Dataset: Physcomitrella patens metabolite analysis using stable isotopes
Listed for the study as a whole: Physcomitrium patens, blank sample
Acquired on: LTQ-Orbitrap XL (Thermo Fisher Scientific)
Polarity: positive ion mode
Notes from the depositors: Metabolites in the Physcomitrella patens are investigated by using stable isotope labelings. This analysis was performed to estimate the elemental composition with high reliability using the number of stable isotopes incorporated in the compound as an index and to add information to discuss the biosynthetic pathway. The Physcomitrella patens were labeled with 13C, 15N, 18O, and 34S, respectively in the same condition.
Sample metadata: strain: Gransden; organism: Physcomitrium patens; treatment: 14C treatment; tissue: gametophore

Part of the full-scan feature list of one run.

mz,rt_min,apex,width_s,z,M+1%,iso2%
392.186,5.85,9.0e4,9,-,-,-
502.156,5.85,5.1e4,9,-,-,-
503.160,5.85,4.9e4,7,-,-,-
147.080,5.85,4.3e4,12,-,-,-
504.163,5.85,3.8e4,7,-,-,-
147.072,5.85,3.5e4,12,-,-,-
177.087,5.88,9.5e4,12,1,18,-
296.066,5.88,6.6e4,10,-,-,-
229.907,5.88,5.6e4,17,-,-,-
394.043,5.88,5.1e4,7,-,-,-
172.956,5.88,4.7e4,16,-,-,-
393.189,5.88,4.7e4,9,-,-,-
492.020,5.88,4.2e4,7,-,-,-
196.596,5.88,3.4e4,8,-,-,-
196.095,5.88,3.2e4,8,-,-,-
297.069,5.88,3.2e4,8,1,33,-
122.072,5.91,2.2e5,8,-,-,-
239.053,5.91,1.8e5,8,-,-,-
282.118,5.91,9.8e4,10,-,-,-
123.076,5.91,7.6e4,6,-,-,-
283.122,5.91,5.0e4,8,-,-,-
369.939,5.91,4.8e4,7,-,-,-
218.042,5.91,4.0e4,7,-,-,-
271.962,5.91,3.8e4,7,-,-,-
289.930,5.91,3.5e4,10,-,-,-
239.935,5.93,7.0e4,15,-,-,-
193.930,5.93,6.6e4,10,-,-,-
240.056,5.93,6.1e4,8,-,-,-
234.957,5.93,6.1e4,11,-,-,-
252.108,5.93,3.8e4,8,-,-,-
330.957,5.93,3.4e4,10,-,-,-
232.980,5.96,1.8e5,17,-,-,-
186.956,5.96,8.2e4,21,-,-,-
299.957,5.96,3.8e4,6,-,-,-
273.119,5.96,3.4e4,6,-,-,-
170.048,5.96,3.4e4,6,-,-,-
186.016,5.96,3.4e4,6,-,-,-
102.055,5.98,1.8e5,12,-,-,-
296.117,5.98,1.7e5,7,-,-,-
141.959,5.98,1.6e5,15,-,-,-
295.114,5.98,1.5e5,7,-,-,-
132.057,5.98,1.3e5,19,-,-,-
297.120,5.98,9.3e4,7,-,-,-
606.114,5.98,4.5e4,6,1,59,-
408.173,5.98,3.8e4,9,-,-,-
295.133,5.98,3.8e4,9,-,-,-
134.081,5.98,3.8e4,10,-,-,-
298.124,5.98,3.8e4,6,-,-,-
294.130,5.98,3.3e4,9,-,-,-
507.175,5.98,3.1e4,6,-,-,-
507.133,5.98,3.0e4,6,-,-,-
410.160,6.01,2.0e5,7,-,-,-
409.157,6.01,1.2e5,7,-,-,-
411.163,6.01,1.2e5,7,1,37,22
103.058,6.01,6.9e4,14,-,-,-
409.176,6.01,4.8e4,10,-,-,-
508.137,6.01,3.7e4,6,1,38,-
412.992,6.01,3.6e4,9,-,-,-
622.180,6.03,2.3e5,9,-,-,-
786.303,6.03,2.2e5,7,-,-,-
134.064,6.03,2.1e5,9,-,-,-
787.306,6.03,1.9e5,7,1,71,28
785.299,6.03,1.6e5,7,-,-,-
182.985,6.03,1.5e5,15,-,-,-
621.177,6.03,1.4e5,7,-,-,-
885.284,6.03,7.9e4,7,1,64,-
784.296,6.03,7.2e4,7,-,-,-
106.077,6.03,6.7e4,9,-,-,-
414.000,6.03,5.9e4,10,-,-,-
135.067,6.03,4.4e4,9,-,-,-
647.722,6.03,4.3e4,6,-,-,-
176.103,6.03,4.2e4,7,-,-,-
198.042,6.03,4.1e4,14,-,-,-
490.177,6.03,4.1e4,9,-,-,-
188.620,6.03,3.9e4,12,-,-,-
579.126,6.03,3.9e4,7,-,-,-
188.627,6.03,3.8e4,12,-,-,-
188.642,6.03,3.8e4,10,-,-,-
415.003,6.03,3.8e4,10,-,-,-
245.077,6.03,3.7e4,7,-,-,-
770.237,6.03,3.5e4,6,-,-,-
578.123,6.03,3.3e4,7,-,-,-
361.020,6.03,3.1e4,7,-,-,-
410.179,6.03,3.0e4,10,-,-,-
578.142,6.03,2.9e4,9,-,-,-
188.609,6.03,2.9e4,10,-,-,-
623.183,6.06,2.0e5,7,1,52,29
884.281,6.06,8.5e4,7,-,-,-
883.277,6.06,7.9e4,7,-,-,-
166.053,6.06,6.8e4,7,-,-,-
605.223,6.06,4.8e4,8,1,56,-
677.103,6.06,4.4e4,7,1,45,-
676.100,6.06,4.4e4,9,-,-,-
604.220,6.06,3.4e4,9,-,-,-
675.097,6.06,3.3e4,7,-,-,-
221.113,6.06,3.3e4,10,-,-,-
677.209,6.06,3.0e4,7,-,-,-
300.059,6.08,1.4e5,12,-,-,-
301.063,6.08,1.2e5,12,-,-,-
262.097,6.08,9.8e4,14,-,-,-
